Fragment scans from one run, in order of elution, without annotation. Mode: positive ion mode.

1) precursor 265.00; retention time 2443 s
strong (>30%): 223.978 241.988
medium (5-30%): 256.004

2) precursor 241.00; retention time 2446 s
strong (>30%): 241.004
medium (5-30%): 60.045 213.993 223.977 232.004
weak (<5%): 63.987

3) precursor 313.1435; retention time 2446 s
strong (>30%): 91.055 149.024
weak (<5%): 272.971

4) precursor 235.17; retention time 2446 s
strong (>30%): 128.954 235.169
medium (5-30%): 179.108
weak (<5%): 113.060

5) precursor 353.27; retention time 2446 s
strong (>30%): 353.267
medium (5-30%): 103.076 330.921
weak (<5%): 71.922 90.948 128.954 129.100 214.220

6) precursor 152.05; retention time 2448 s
strong (>30%): 152.048
medium (5-30%): 58.066 59.074
weak (<5%): 54.005 95.050 95.087 109.065

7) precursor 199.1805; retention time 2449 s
strong (>30%): 74.097 199.181
medium (5-30%): 69.071 100.076 111.117

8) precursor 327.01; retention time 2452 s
strong (>30%): 98.985 174.993
medium (5-30%): 251.001

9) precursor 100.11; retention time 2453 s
strong (>30%): 59.061 83.086
medium (5-30%): 55.055 100.113
weak (<5%): 58.030

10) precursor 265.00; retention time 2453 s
strong (>30%): 223.978 241.988
medium (5-30%): 256.004

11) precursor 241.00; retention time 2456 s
strong (>30%): 213.993 223.978 232.004
medium (5-30%): 60.045 66.029 95.042 110.034 207.874 229.738

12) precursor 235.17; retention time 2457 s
strong (>30%): 128.954 235.170
weak (<5%): 179.107

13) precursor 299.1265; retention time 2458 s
strong (>30%): 130.939 187.001
medium (5-30%): 153.014 243.064
weak (<5%): 147.846

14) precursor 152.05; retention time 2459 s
strong (>30%): 152.048
medium (5-30%): 58.066 59.074
weak (<5%): 148.196

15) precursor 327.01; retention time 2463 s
strong (>30%): 98.985 174.993
medium (5-30%): 251.002

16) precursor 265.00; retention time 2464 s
strong (>30%): 223.978 241.988
medium (5-30%): 256.004

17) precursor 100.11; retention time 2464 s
strong (>30%): 59.061 83.087
medium (5-30%): 55.055 100.113

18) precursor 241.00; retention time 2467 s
strong (>30%): 213.993 223.978 232.003
medium (5-30%): 60.046 153.850 187.864

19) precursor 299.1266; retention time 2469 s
strong (>30%): 130.939 187.002
medium (5-30%): 153.014 243.064
weak (<5%): 133.998

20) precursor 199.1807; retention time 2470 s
strong (>30%): 74.097 100.076 199.181
medium (5-30%): 69.071 111.118

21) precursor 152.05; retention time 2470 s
strong (>30%): 152.048
medium (5-30%): 58.066 59.074
weak (<5%): 60.045 89.061

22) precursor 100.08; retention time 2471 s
strong (>30%): 59.062 83.086 100.077
medium (5-30%): 55.055 60.045

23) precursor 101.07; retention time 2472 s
strong (>30%): 59.061
medium (5-30%): 55.055 60.046 83.087 101.072

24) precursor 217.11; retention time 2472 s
strong (>30%): 155.071 173.082 217.107
medium (5-30%): 111.045 199.098
weak (<5%): 54.938 171.917

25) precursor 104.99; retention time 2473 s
strong (>30%): 60.082
medium (5-30%): 50.018 53.040 58.066 70.066 78.005 88.022

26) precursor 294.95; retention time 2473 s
strong (>30%): 184.020 294.952
medium (5-30%): 82.033 92.959 128.955 234.271 240.082

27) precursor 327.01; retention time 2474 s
strong (>30%): 98.985 174.993
medium (5-30%): 251.000

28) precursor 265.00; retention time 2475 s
strong (>30%): 223.978 241.988
medium (5-30%): 256.004

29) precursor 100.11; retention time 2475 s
strong (>30%): 59.062
medium (5-30%): 55.055 60.045 83.087 100.113

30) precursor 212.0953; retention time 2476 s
strong (>30%): 212.096
medium (5-30%): 88.077
weak (<5%): 58.066 82.934 123.011

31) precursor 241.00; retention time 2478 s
strong (>30%): 213.993 223.977 232.004
medium (5-30%): 60.046 212.875

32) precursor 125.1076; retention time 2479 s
strong (>30%): 111.021 125.108
weak (<5%): 51.032

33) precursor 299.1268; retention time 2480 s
strong (>30%): 130.939 187.002
medium (5-30%): 63.996 66.998 153.014 239.255 243.065 270.298

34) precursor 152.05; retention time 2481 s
strong (>30%): 152.048
medium (5-30%): 58.066 59.074
weak (<5%): 81.071 113.908 117.123 123.019

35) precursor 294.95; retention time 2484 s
strong (>30%): 294.953
medium (5-30%): 71.014 88.076 104.064 128.954 172.939 177.977 184.020 221.119 240.082

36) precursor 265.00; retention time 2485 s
strong (>30%): 223.978 241.988 256.004

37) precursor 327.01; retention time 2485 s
strong (>30%): 98.985 174.993
medium (5-30%): 251.001

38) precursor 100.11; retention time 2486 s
strong (>30%): 59.061
medium (5-30%): 55.055 60.046 83.086 100.113

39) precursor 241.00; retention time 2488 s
strong (>30%): 213.993 223.978 232.005
medium (5-30%): 71.070 71.080 89.891

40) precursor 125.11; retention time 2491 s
strong (>30%): 125.108
medium (5-30%): 111.021
weak (<5%): 55.066 87.006

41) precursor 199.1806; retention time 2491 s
strong (>30%): 74.097 199.181
medium (5-30%): 69.071 100.077 111.117

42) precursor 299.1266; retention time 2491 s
strong (>30%): 130.939 187.002
medium (5-30%): 153.014 209.193 243.064 256.192 278.757
weak (<5%): 97.122 129.847

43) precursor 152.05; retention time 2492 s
strong (>30%): 152.048
medium (5-30%): 58.066 59.074
weak (<5%): 77.007 89.061

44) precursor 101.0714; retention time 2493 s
strong (>30%): 59.061
medium (5-30%): 60.045 101.072

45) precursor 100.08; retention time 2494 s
strong (>30%): 59.061 100.077
medium (5-30%): 55.055 60.046 83.086

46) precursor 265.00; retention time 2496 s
strong (>30%): 223.978 241.988 256.004

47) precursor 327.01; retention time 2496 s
strong (>30%): 98.985 174.993
medium (5-30%): 251.000

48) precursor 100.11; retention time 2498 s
strong (>30%): 59.062
medium (5-30%): 60.045 83.086
weak (<5%): 55.055

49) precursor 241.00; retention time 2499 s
strong (>30%): 213.993 223.978 232.004
medium (5-30%): 74.064

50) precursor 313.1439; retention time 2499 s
strong (>30%): 91.055 149.024 272.971
medium (5-30%): 133.158 148.155 151.032 189.220

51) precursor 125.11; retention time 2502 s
strong (>30%): 125.108
medium (5-30%): 111.021
weak (<5%): 56.069 69.046 110.084 122.041

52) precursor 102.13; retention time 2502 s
strong (>30%): 59.062 102.129
medium (5-30%): 60.045 60.065 74.097
weak (<5%): 74.061

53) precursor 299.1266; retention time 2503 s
strong (>30%): 130.939 187.001
medium (5-30%): 78.947 84.925 144.834 153.014 164.027 212.871 243.064
weak (<5%): 76.883

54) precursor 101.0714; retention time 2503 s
strong (>30%): 59.061
weak (<5%): 60.046 101.072

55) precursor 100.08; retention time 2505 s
strong (>30%): 59.061 100.076
medium (5-30%): 83.086
weak (<5%): 55.055 60.045

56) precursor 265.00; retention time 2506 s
strong (>30%): 223.978 241.988 256.004

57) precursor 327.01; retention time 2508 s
strong (>30%): 98.985 174.993
medium (5-30%): 251.001

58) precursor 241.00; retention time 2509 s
strong (>30%): 213.994 223.978 232.003
medium (5-30%): 130.048 203.870 210.250

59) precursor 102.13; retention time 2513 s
strong (>30%): 59.062 102.129
medium (5-30%): 60.045 60.065 74.097

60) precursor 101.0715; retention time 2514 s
strong (>30%): 59.061
medium (5-30%): 60.045 101.072

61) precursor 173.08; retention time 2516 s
strong (>30%): 173.080
medium (5-30%): 89.072 155.071 165.151
weak (<5%): 90.075

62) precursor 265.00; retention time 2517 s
strong (>30%): 223.978 241.988 256.004

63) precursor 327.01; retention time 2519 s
strong (>30%): 98.985 174.993
medium (5-30%): 251.001

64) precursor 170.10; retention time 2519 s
strong (>30%): 72.045 89.072 170.097
medium (5-30%): 83.087

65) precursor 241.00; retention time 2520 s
strong (>30%): 213.993 223.977 232.004
medium (5-30%): 66.004 90.900 213.975

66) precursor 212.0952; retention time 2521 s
strong (>30%): 212.096
medium (5-30%): 88.076
weak (<5%): 50.236 50.804 52.888 60.847 69.140 77.583 81.418 83.525 94.608 119.165 134.746

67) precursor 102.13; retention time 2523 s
strong (>30%): 59.061 102.129
medium (5-30%): 60.045 60.065 74.097

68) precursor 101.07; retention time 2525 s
strong (>30%): 59.061
weak (<5%): 60.045 101.072

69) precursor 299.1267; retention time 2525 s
strong (>30%): 130.939 187.002
medium (5-30%): 57.071 153.014 179.948 223.756 243.066
weak (<5%): 117.103

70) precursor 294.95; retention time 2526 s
strong (>30%): 294.953
medium (5-30%): 145.073 184.020 212.867 221.120 240.082 280.214

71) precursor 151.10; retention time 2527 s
strong (>30%): 58.066 59.074 89.061 122.032 147.944

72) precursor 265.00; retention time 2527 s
strong (>30%): 223.978 241.988
medium (5-30%): 256.004

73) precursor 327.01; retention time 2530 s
strong (>30%): 98.985 174.993
medium (5-30%): 251.001

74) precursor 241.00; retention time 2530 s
strong (>30%): 213.994 232.004
medium (5-30%): 126.074 213.976 223.977

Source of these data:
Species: Burkholderia_sp
MS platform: Q Exactive
Preparation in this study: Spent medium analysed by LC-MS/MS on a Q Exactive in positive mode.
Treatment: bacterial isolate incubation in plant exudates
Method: Q Exactive, positive mode, LC-MS/MS
Strain: URHA0054
Material: spent medium
Title: Avena isolates exudates uptake
